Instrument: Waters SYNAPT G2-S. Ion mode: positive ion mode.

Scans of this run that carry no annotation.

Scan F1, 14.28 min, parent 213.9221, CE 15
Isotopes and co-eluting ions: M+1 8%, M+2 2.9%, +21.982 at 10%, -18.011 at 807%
116.934: 51; 118.919: 67; 132.907: 100; 134.946: 62; 168.926: 58; 170.060: 44; 198.768: 67; 199.063: 91; 204.836: 60; 210.116: 71

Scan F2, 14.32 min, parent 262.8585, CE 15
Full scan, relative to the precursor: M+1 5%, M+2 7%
131.920: 23; 132.906: 44; 133.913: 100; 143.860: 19; 150.917: 15; 151.922: 65; 171.864: 21; 174.864: 18; 211.875: 17; 249.822: 36

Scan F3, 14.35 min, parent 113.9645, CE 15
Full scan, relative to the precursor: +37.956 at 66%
108.142: 100

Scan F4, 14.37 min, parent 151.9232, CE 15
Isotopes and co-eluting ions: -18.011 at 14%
113.965: 100; 131.976: 45; 136.043: 68

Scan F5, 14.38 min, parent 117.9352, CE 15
115.055: 100

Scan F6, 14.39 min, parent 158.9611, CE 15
116.966: 79; 117.072: 68; 117.944: 50; 122.916: 100

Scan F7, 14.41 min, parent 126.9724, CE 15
102.300: 29; 105.866: 25; 112.194: 21; 114.911: 28; 117.544: 100; 119.582: 60; 119.803: 25; 121.633: 39

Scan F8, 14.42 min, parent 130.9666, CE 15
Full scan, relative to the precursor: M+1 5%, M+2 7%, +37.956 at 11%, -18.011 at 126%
103.797: 75; 121.736: 100

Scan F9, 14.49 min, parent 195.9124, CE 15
109.078: 55; 110.088: 45; 114.937: 97; 120.955: 100; 144.028: 58; 144.905: 58; 165.072: 64; 173.060: 67; 183.958: 52; 184.113: 67

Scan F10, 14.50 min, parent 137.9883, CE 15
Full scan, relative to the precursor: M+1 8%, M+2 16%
112.337: 80; 113.014: 75; 120.980: 100

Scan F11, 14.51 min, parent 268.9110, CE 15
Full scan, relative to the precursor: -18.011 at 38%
128.872: 19; 128.877: 27; 132.905: 37; 145.031: 18; 166.934: 17; 181.922: 25; 210.883: 100; 235.159: 19; 263.187: 21; 267.144: 19

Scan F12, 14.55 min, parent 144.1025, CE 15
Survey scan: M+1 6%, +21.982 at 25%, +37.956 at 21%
103.914: 33; 122.102: 29; 128.067: 100; 144.104: 63

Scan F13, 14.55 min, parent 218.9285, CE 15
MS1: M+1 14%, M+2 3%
114.922: 43; 118.920: 28; 122.969: 13; 128.062: 41; 130.897: 14; 130.909: 24; 133.913: 11; 136.928: 15; 136.934: 100; 138.928: 22

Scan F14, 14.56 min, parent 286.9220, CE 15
138.969: 12; 148.000: 10; 166.931: 11; 191.934: 11; 209.874: 100; 210.876: 14; 227.885: 19; 229.868: 14; 229.898: 13; 230.876: 16

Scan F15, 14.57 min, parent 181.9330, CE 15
100.934: 49; 106.950: 49; 120.997: 56; 141.961: 71; 152.065: 100

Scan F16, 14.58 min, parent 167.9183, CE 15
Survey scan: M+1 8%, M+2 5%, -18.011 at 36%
117.594: 44; 128.970: 100; 154.956: 49; 156.081: 46

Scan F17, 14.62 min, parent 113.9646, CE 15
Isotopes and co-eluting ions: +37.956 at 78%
103.563: 100

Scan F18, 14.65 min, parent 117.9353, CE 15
104.209: 100

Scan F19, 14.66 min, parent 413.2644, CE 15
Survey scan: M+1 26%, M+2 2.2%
222.909: 40; 244.307: 46; 249.838: 43; 250.300: 60; 293.816: 43; 294.809: 49; 301.142: 100; 317.877: 45; 322.768: 40; 347.815: 42

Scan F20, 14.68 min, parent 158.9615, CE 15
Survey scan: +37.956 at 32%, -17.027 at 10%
107.133: 100; 115.057: 16; 115.857: 11; 117.072: 26; 129.064: 13; 131.150: 26; 136.080: 17; 139.908: 21

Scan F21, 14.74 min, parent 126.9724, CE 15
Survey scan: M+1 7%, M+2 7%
101.293: 100; 105.624: 54; 111.906: 37; 112.402: 56; 120.575: 59; 120.692: 44

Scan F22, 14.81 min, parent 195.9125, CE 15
120.953: 79; 132.172: 88; 133.123: 92; 135.943: 67; 138.964: 100; 140.040: 70; 153.073: 66; 162.027: 62; 171.100: 62; 171.142: 100

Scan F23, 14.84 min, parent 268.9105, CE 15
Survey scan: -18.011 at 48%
113.114: 79; 150.915: 54; 167.086: 45; 167.916: 47; 168.925: 62; 174.899: 96; 174.905: 51; 210.882: 100; 228.895: 53; 232.857: 55

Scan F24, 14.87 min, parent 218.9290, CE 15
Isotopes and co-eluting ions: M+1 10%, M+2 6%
115.120: 82; 117.059: 26; 118.921: 62; 129.996: 32; 131.952: 43; 132.904: 67; 135.083: 30; 200.855: 53; 202.245: 100; 203.087: 26

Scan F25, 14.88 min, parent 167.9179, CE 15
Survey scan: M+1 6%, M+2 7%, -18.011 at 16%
107.898: 47; 112.050: 100; 112.957: 73; 127.928: 57; 156.066: 80; 164.854: 70

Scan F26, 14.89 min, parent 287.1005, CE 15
127.921: 17; 132.903: 16; 157.902: 13; 172.864: 13; 177.858: 13; 209.874: 100; 210.871: 30; 211.153: 14; 227.883: 19; 250.897: 14

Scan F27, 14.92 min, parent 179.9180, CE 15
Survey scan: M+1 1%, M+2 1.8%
122.969: 100

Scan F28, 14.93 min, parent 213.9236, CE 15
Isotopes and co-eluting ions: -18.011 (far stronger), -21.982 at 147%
132.907: 61; 133.126: 62; 144.059: 100; 149.904: 53; 156.900: 84; 186.935: 72

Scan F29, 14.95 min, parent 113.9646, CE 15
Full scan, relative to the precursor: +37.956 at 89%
104.472: 70; 105.305: 100; 109.046: 88; 112.027: 71

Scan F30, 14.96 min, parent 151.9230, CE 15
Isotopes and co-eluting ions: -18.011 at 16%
113.966: 100; 118.923: 29; 120.899: 53; 142.915: 29

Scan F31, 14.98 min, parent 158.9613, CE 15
117.936: 100; 144.058: 100

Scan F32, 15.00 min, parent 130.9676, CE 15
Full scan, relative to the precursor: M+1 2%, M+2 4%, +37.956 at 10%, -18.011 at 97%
104.392: 100; 104.890: 49; 107.256: 51; 112.092: 35; 113.963: 35; 117.529: 44
